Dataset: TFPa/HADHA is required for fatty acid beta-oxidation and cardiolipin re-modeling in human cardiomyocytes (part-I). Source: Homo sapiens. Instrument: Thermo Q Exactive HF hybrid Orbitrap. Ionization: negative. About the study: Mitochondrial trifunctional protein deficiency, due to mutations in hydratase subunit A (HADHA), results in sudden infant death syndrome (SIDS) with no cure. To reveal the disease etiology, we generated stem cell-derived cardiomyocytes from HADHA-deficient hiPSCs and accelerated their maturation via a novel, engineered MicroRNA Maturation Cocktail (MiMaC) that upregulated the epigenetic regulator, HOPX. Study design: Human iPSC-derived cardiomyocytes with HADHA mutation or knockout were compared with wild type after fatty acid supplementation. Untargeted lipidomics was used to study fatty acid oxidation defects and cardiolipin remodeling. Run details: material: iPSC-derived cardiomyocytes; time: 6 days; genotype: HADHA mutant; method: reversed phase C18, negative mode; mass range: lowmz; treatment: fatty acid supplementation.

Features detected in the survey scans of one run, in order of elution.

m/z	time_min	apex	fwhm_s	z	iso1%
460.3305	3.59	2.6e5	2	-	-
875.5070	3.59	1.8e5	2	-	-
212.1336	3.60	6.8e5	3	-	-
638.4196	3.60	2.2e5	2	-	-
819.5194	3.63	7.3e5	3	1	52
122.0348	3.63	2.6e5	64	-	-
121.0395	3.63	2.1e5	70	-	-
396.3480	3.63	1.8e5	2	-	-
608.4326	3.63	1.3e5	4	-	-
459.3271	3.64	8.5e5	2	1	36
115.9195	3.64	7.0e5	12	-	-
120.0555	3.64	4.9e5	73	-	-
843.5192	3.64	4.4e5	2	1	46
795.5122	3.64	3.4e5	3	1	30
134.8935	3.64	1.9e5	4	-	-
851.5070	3.64	1.5e5	3	1	78
395.2653	3.64	1.3e5	4	-	-
675.3905	3.64	1.3e5	4	-	-
925.5231	3.64	1.3e5	2	-	-
875.5078	3.64	1.2e5	2	-	-
166.0395	3.65	1.0e6	3	-	-
223.0279	3.65	8.8e5	3	-	-
297.0471	3.65	4.5e5	2	-	-
240.0586	3.65	3.5e5	3	-	-
241.0562	3.65	3.2e5	3	-	-
225.0617	3.65	3.1e5	3	-	-
387.0976	3.65	1.8e5	2	-	-
117.9274	3.65	1.3e5	3	-	-
314.0781	3.66	9.0e5	3	-	-
719.1500	3.66	6.0e5	3	1	63
315.0748	3.66	5.7e5	3	1	19
746.1696	3.66	3.2e5	3	1	73
459.3481	3.67	5.5e5	3	1	39
127.0001	3.68	9.2e5	6	-	-
141.0000	3.68	5.1e5	38	-	-
1167.7018	3.69	1.9e5	3	-	-
843.5192	3.70	3.9e5	3	1	55
508.3499	3.70	2.8e5	12	-	-
481.3309	3.70	2.7e5	33	-	-
855.5045	3.70	2.2e5	3	1	60
420.3228	3.70	1.8e5	4	-	-
423.3844	3.70	1.7e5	3	-	-
212.0519	3.70	1.5e5	6	-	-
825.4912	3.70	1.4e5	2	-	-
212.0967	3.70	1.7e5	13	-	-
215.8993	3.71	1.5e5	7	-	-
208.3506	3.71	1.5e5	13	-	-
212.9266	3.72	2.1e5	4	-	-
211.2274	3.72	2.0e5	6	-	-
445.3538	3.72	1.6e5	4	1	19
869.5357	3.73	1.9e5	2	1	56
116.9196	3.73	1.2e5	3	-	-
935.3091	3.73	3.3e5	2	1	49
479.3746	3.73	2.9e5	3	1	28
1059.3154	3.73	2.2e5	2	1	56
525.3800	3.73	1.4e5	3	-	-
212.1317	3.74	8.3e5	13	-	-
962.3253	3.74	5.8e5	3	1	69
945.3368	3.74	3.6e5	3	1	79
212.0933	3.74	2.6e5	17	-	-
539.3954	3.75	1.8e5	4	1	20
846.5387	3.75	1.2e5	3	-	-
212.0150	3.76	6.7e5	12	-	-
212.1283	3.76	6.5e5	5	-	-
881.5202	3.76	3.5e5	5	1	51
719.4877	3.76	2.1e5	5	1	42
797.5259	3.76	1.4e5	4	-	-
108.0191	3.76	1.2e5	6	-	-
123.0552	3.77	1.5e5	8	-	-
159.9780	3.77	1.4e5	45	-	-
139.0059	3.78	3.0e5	19	-	-
425.3063	3.78	2.0e5	3	-	-
901.5224	3.78	1.9e5	3	1	59
716.4328	3.78	1.5e5	2	-	-
303.2331	3.78	1.3e5	6	-	-
212.0211	3.79	5.8e5	10	-	-
212.1002	3.79	1.2e5	6	-	-
136.0505	3.80	1.3e5	17	-	-
127.0001	3.81	9.7e5	8	-	-
845.5351	3.82	3.7e5	6	1	60
114.9350	3.82	2.6e5	27	-	-
156.9800	3.82	2.4e5	40	-	-
115.9195	3.83	6.7e5	4	-	-
747.5101	3.83	3.7e5	4	-	-
363.3270	3.83	2.4e5	2	-	-
519.3485	3.83	1.2e5	2	-	-
827.5074	3.84	1.7e5	4	1	44
212.1287	3.86	7.4e5	3	-	-
877.5224	3.86	2.7e5	3	1	44
831.5051	3.86	2.4e5	3	1	68
853.4785	3.87	1.3e5	3	1	67
132.0192	3.87	5.2e5	50	-	-
212.0213	3.87	5.0e5	4	-	-
515.3510	3.87	4.4e5	2	1	20
881.5217	3.87	3.8e5	3	1	51
542.3702	3.87	2.4e5	2	-	-
479.3746	3.87	1.9e5	3	-	-
160.9729	3.87	1.6e5	21	-	-
769.5036	3.88	6.4e5	3	1	42
212.0556	3.88	2.3e5	7	-	-
675.3909	3.88	1.4e5	4	-	-
509.3851	3.89	3.0e5	3	-	-
903.5389	3.89	1.6e5	3	1	56
523.4007	3.90	4.2e5	3	1	28
743.1408	3.90	2.4e5	3	1	55
497.4326	3.90	1.5e5	2	-	-
853.5221	3.92	7.6e5	3	1	47
442.3982	3.92	4.9e5	2	1	27
829.4787	3.92	3.1e5	3	1	37
839.5062	3.92	2.7e5	3	1	46
856.4963	3.92	2.6e5	2	-	-
192.8797	3.92	2.2e5	3	-	-
461.3640	3.92	2.0e5	4	1	20
192.8852	3.92	1.4e5	2	-	-
793.5011	3.92	1.3e5	2	-	-
797.5306	3.93	9.5e5	3	-	-
807.5043	3.93	6.3e5	6	-	-
115.9195	3.93	6.2e5	10	-	-
907.5358	3.93	6.2e5	3	1	54
437.4002	3.93	3.9e5	4	1	47
694.5039	3.93	3.8e5	3	-	-
921.5101	3.93	1.3e5	2	-	-
434.3382	3.93	1.2e5	5	-	-
212.0150	3.93	4.7e5	3	-	-
114.9350	3.93	2.5e5	9	-	-
212.9269	3.93	1.8e5	5	-	-
523.3641	3.95	6.6e5	3	1	30
477.3590	3.95	1.7e5	2	-	-
212.0200	3.96	7.8e5	4	-	-
593.1230	3.96	6.3e5	3	1	57
639.1286	3.96	3.1e5	3	1	62
121.0283	3.96	1.2e5	2	-	-
134.8935	3.96	7.4e5	4	-	-
925.5083	3.96	1.9e5	3	1	58
459.3269	3.97	2.2e5	3	1	42
214.3799	3.97	1.7e5	3	-	-
1021.5250	3.97	1.4e5	3	1	34
105.0446	3.97	1.3e5	3	-	-
942.4976	3.97	1.3e5	4	1	64
939.5233	3.98	7.5e5	3	1	56
915.4781	3.98	2.2e5	4	1	42
693.4717	3.98	1.4e5	3	-	-
590.4199	3.99	3.9e5	3	1	34
212.0521	3.99	1.2e5	6	-	-
658.4010	3.99	1.2e5	3	-	-
212.1282	4.00	6.2e5	4	-	-
136.8905	4.00	2.3e5	5	-	-
871.5507	4.00	1.2e5	3	-	-
208.3500	4.01	1.6e5	12	-	-
951.5225	4.02	2.9e5	4	-	-
782.4992	4.02	1.7e5	4	-	-
509.3846	4.02	1.5e5	2	-	-
212.0963	4.02	1.4e5	3	-	-
212.1345	4.03	4.5e5	4	-	-
523.4007	4.03	2.3e5	3	-	-
434.3386	4.03	1.4e5	5	-	-
255.0726	4.03	1.2e5	3	-	-
212.0166	4.03	7.8e5	5	-	-
304.2494	4.03	1.4e5	5	-	-
965.5385	4.04	9.6e5	4	1	50
983.4612	4.04	3.8e5	3	1	55
220.8837	4.04	3.1e5	4	-	-
212.0556	4.04	2.2e5	17	-	-
211.2271	4.04	2.0e5	5	-	-
212.9271	4.04	1.9e5	4	-	-
302.0887	4.04	1.8e5	9	-	-
298.1300	4.04	1.8e5	4	-	-
897.4603	4.04	1.7e5	2	-	-
220.8906	4.04	1.7e5	3	-	-
941.4940	4.04	1.5e5	3	-	-
221.1347	4.04	1.5e5	4	-	-
952.5265	4.04	1.5e5	5	-	-
267.2330	4.04	1.3e5	2	-	-
720.4914	4.04	1.3e5	2	-	-
733.5512	4.05	6.7e5	4	1	48
325.3111	4.05	3.6e5	3	-	-
592.4353	4.05	2.6e5	3	-	-
493.3591	4.05	2.5e5	7	-	-
465.3259	4.05	1.7e5	4	-	-
345.1378	4.05	1.3e5	3	-	-
166.0395	4.06	7.9e5	3	-	-
225.0250	4.06	4.0e5	3	-	-
297.0470	4.06	2.2e5	4	-	-
445.3691	4.06	2.1e5	4	1	24
719.5356	4.06	1.9e5	3	-	-
212.0652	4.07	8.0e5	64	-	-
149.0085	4.07	6.5e5	3	-	-
224.0269	4.07	5.1e5	3	-	-
314.0780	4.07	5.1e5	3	-	-
793.1696	4.07	4.3e5	2	1	71
315.0749	4.07	3.2e5	3	-	-
387.0975	4.07	1.4e5	2	-	-
808.5140	4.08	5.5e5	4	1	55
820.1883	4.08	4.4e5	2	1	65
758.4991	4.08	3.6e5	4	1	43
225.0617	4.08	3.3e5	2	-	-
941.5388	4.08	2.5e5	3	1	46
114.9350	4.08	2.3e5	7	-	-
797.1664	4.08	1.8e5	2	-	-
156.0557	4.08	1.8e5	19	-	-
760.5124	4.08	1.3e5	2	-	-
769.5037	4.09	3.7e5	3	1	42
721.5025	4.09	1.6e5	3	-	-
461.3639	4.09	1.2e5	2	-	-
367.2441	4.12	8.4e5	10	-	-
369.2408	4.12	3.2e5	11	-	-
719.4879	4.12	2.8e5	7	1	51
836.5341	4.12	1.6e5	2	-	-
743.1404	4.13	3.3e5	2	1	61
795.5195	4.13	2.3e5	3	1	60
671.1007	4.13	1.8e5	2	1	50
784.5146	4.13	2.8e5	4	1	45
789.1459	4.13	1.2e5	2	-	-
745.5508	4.14	3.3e5	3	1	46
736.5144	4.16	4.8e5	3	1	44
134.8935	4.16	4.3e5	2	-	-
279.2328	4.16	2.7e5	7	-	-
829.5230	4.16	2.2e5	4	1	40
311.1687	4.16	1.9e5	8	-	-
722.5000	4.16	1.6e5	4	-	-
461.3642	4.16	1.6e5	3	-	-
672.4163	4.16	1.5e5	5	-	-
648.3717	4.16	1.4e5	2	1	25
735.5231	4.16	1.4e5	2	-	-
128.0341	4.16	1.2e5	4	-	-
284.9906	4.16	1.2e5	5	-	-
433.3355	4.17	6.6e5	5	1	35
930.3533	4.17	6.0e5	3	1	46
139.0059	4.17	4.7e5	38	-	-
202.9868	4.17	3.7e5	10	-	-
847.5503	4.17	2.8e5	3	1	53
119.9458	4.17	2.7e5	2	-	-
393.2847	4.17	2.6e5	7	1	34
116.0242	4.17	2.5e5	91	-	-
393.2950	4.17	2.3e5	7	-	-
417.3223	4.17	1.7e5	4	-	-
288.0307	4.17	1.7e5	6	-	-
521.3852	4.17	1.6e5	2	-	-
311.2957	4.17	1.5e5	3	-	-
586.3276	4.17	1.4e5	3	-	-
559.3085	4.17	1.3e5	2	-	-
214.0797	4.17	5.9e5	68	-	-
501.3803	4.17	5.2e5	3	1	32
331.2674	4.17	4.3e5	3	1	10
188.9709	4.17	2.1e5	4	-	-
368.2470	4.17	1.9e5	6	-	-
414.1688	4.17	1.9e5	2	-	-
171.1018	4.17	1.8e5	4	-	-
286.1117	4.17	1.4e5	3	-	-
411.1941	4.17	1.2e5	2	-	-
127.0000	4.18	1.0e6	2	-	-
112.9844	4.18	3.8e5	9	-	-
657.2033	4.18	2.7e5	3	-	-
199.1699	4.18	2.1e5	4	-	-
103.0431	4.18	1.7e5	3	-	-
144.0192	4.18	1.6e5	4	-	-
212.1311	4.19	8.4e5	35	-	-
212.0211	4.19	5.1e5	4	-	-
843.5405	4.19	3.9e5	3	1	39
766.5041	4.19	1.9e5	4	-	-
451.4156	4.19	1.5e5	4	-	-
258.2519	4.19	1.2e5	6	-	-
871.5354	4.20	4.8e5	3	1	39
771.5196	4.20	4.2e5	4	1	44
359.1534	4.20	1.4e5	6	-	-
134.8935	4.21	7.6e5	4	-	-
1179.7382	4.22	8.6e5	3	1	54
855.5381	4.22	8.4e5	4	1	57
873.4604	4.22	8.2e5	2	1	57
212.1340	4.22	6.5e5	3	-	-
461.1163	4.22	2.7e5	2	-	-
841.5221	4.22	2.6e5	4	1	64
302.0886	4.22	2.5e5	17	-	-
136.8905	4.22	2.1e5	4	-	-
831.4936	4.22	1.9e5	4	-	-
888.5596	4.22	1.3e5	2	-	-
579.1612	4.22	1.3e5	2	-	-
193.3836	4.23	3.6e5	4	-	-
533.1557	4.23	2.3e5	3	1	43
792.5194	4.23	2.1e5	6	1	65
193.3892	4.23	2.1e5	3	-	-
193.6346	4.23	1.6e5	4	-	-
937.5421	4.23	1.5e5	4	1	37
379.2692	4.23	1.4e5	7	-	-
345.1375	4.23	1.3e5	4	-	-
118.0398	4.24	4.9e5	34	-	-
215.8998	4.24	1.5e5	6	-	-
114.9350	4.24	2.4e5	7	-	-
869.5562	4.25	9.4e5	4	1	58
212.0159	4.25	7.8e5	7	-	-
101.9325	4.25	2.7e5	13	-	-
211.2267	4.25	2.6e5	4	-	-
212.9268	4.25	2.4e5	4	-	-
858.5136	4.25	1.9e5	3	-	-
834.5280	4.25	1.7e5	3	-	-
786.5293	4.25	1.3e5	3	-	-
833.5219	4.26	1.9e5	3	-	-
743.1398	4.26	1.3e5	2	1	67
811.5510	4.26	3.0e5	2	-	-
508.3497	4.26	2.0e5	6	-	-
481.3305	4.26	1.6e5	6	-	-
895.5717	4.26	1.5e5	2	1	58
211.2298	4.26	1.3e5	5	-	-
160.9729	4.26	1.3e5	10	-	-
146.9649	4.27	4.6e5	5	-	-
762.5304	4.28	6.2e5	6	1	35
417.3377	4.28	3.2e5	3	-	-
368.2468	4.28	1.9e5	6	-	-
941.5386	4.29	3.4e5	4	1	59
171.0665	4.30	1.4e5	9	-	-
849.5660	4.31	1.3e5	5	-	-
909.5513	4.32	5.9e5	4	1	59
208.3526	4.32	1.5e5	6	-	-
747.5671	4.33	4.9e5	3	1	41
116.9273	4.33	3.9e5	3	-	-
811.5284	4.33	2.6e5	5	-	-
823.5513	4.34	3.4e5	4	1	76
211.2269	4.35	2.2e5	5	-	-
114.9350	4.36	2.4e5	4	-	-
779.5929	4.36	1.5e5	2	-	-
521.3849	4.37	3.3e5	4	1	26
856.5120	4.37	2.5e5	3	1	57
734.4993	4.37	1.7e5	2	-	-
208.8839	4.37	1.5e5	3	-	-
169.0862	4.37	1.2e5	5	-	-
917.5384	4.37	3.1e5	3	1	55
253.2171	4.37	1.2e5	4	-	-
212.1287	4.38	7.1e5	3	-	-
109.0395	4.38	3.7e5	44	-	-
212.0968	4.38	1.6e5	7	-	-
116.9273	4.39	2.8e5	3	-	-
344.1354	4.40	7.4e5	31	-	-
967.5545	4.41	7.4e5	5	1	49
953.5383	4.41	2.5e5	3	-	-
420.3228	4.41	1.6e5	3	-	-
383.1747	4.41	1.6e5	9	-	-
465.3273	4.41	1.5e5	10	-	-
461.3639	4.41	1.2e5	12	-	-
141.0000	4.41	5.5e5	28	-	-
212.0557	4.41	2.6e5	23	-	-
525.4637	4.42	4.8e5	6	1	49
215.8995	4.42	1.7e5	6	-	-
539.4795	4.43	8.8e5	4	1	36
886.0388	4.43	2.2e5	4	1	55
339.2001	4.43	1.3e5	5	-	-
849.5656	4.43	1.2e5	4	-	-
221.3877	4.44	7.6e5	5	2	15
212.0154	4.44	7.2e5	2	-	-
221.3946	4.44	4.1e5	5	-	-
221.6385	4.44	3.6e5	5	-	-
325.1842	4.44	3.1e5	7	-	-
211.2275	4.44	2.1e5	5	-	-
212.9257	4.44	1.9e5	3	-	-
221.6454	4.44	1.9e5	5	-	-
885.0846	4.44	1.6e5	4	-	-
208.3502	4.44	1.5e5	8	-	-
985.4770	4.45	8.7e5	5	1	61
777.5776	4.45	4.4e5	4	1	59
311.1688	4.45	2.8e5	9	-	-
359.1533	4.45	1.8e5	7	-	-
304.2490	4.45	1.7e5	7	-	-
143.0703	4.45	1.2e5	2	-	-
703.5525	4.46	1.3e5	4	-	-
212.0932	4.46	2.7e5	6	-	-
465.4313	4.46	2.2e5	5	-	-
255.0725	4.46	1.4e5	10	-	-
672.4162	4.47	1.8e5	6	1	32
508.3754	4.47	1.7e5	7	-	-
824.5465	4.48	6.1e5	3	-	-
577.4150	4.48	1.2e5	7	-	-
214.0797	4.49	5.9e5	21	1	10
114.9350	4.49	2.1e5	7	-	-
298.1301	4.49	1.9e5	11	-	-
434.3384	4.49	1.4e5	7	-	-
847.4442	4.50	8.0e5	3	1	54
815.5653	4.50	4.1e5	5	1	27
493.3583	4.50	3.6e5	13	-	-
832.5123	4.50	3.2e5	2	1	33
186.8797	4.50	2.0e5	3	-	-
303.2330	4.50	1.4e5	9	-	-
186.8849	4.50	1.3e5	2	-	-
294.1794	4.50	1.2e5	4	-	-
658.4006	4.50	1.2e5	4	1	39
829.5229	4.50	2.4e5	4	1	63
445.3691	4.50	2.3e5	3	-	-
122.0348	4.51	1.6e5	5	-	-
297.0470	4.53	1.0e6	3	1	15
864.5774	4.53	1.0e6	7	1	60
224.0269	4.53	8.2e5	2	-	-
225.0249	4.53	6.9e5	2	-	-
149.0085	4.53	5.1e5	2	-	-
166.0395	4.53	4.9e5	3	-	-
858.5278	4.53	4.1e5	6	1	61
225.0617	4.53	2.1e5	2	-	-
851.5657	4.53	2.0e5	3	-	-
869.1859	4.53	1.8e5	2	-	-
895.2080	4.53	1.6e5	2	-	-
894.2074	4.53	1.2e5	2	-	-
112.9844	4.54	1.9e5	7	-	-
198.0587	4.54	1.6e5	5	-	-
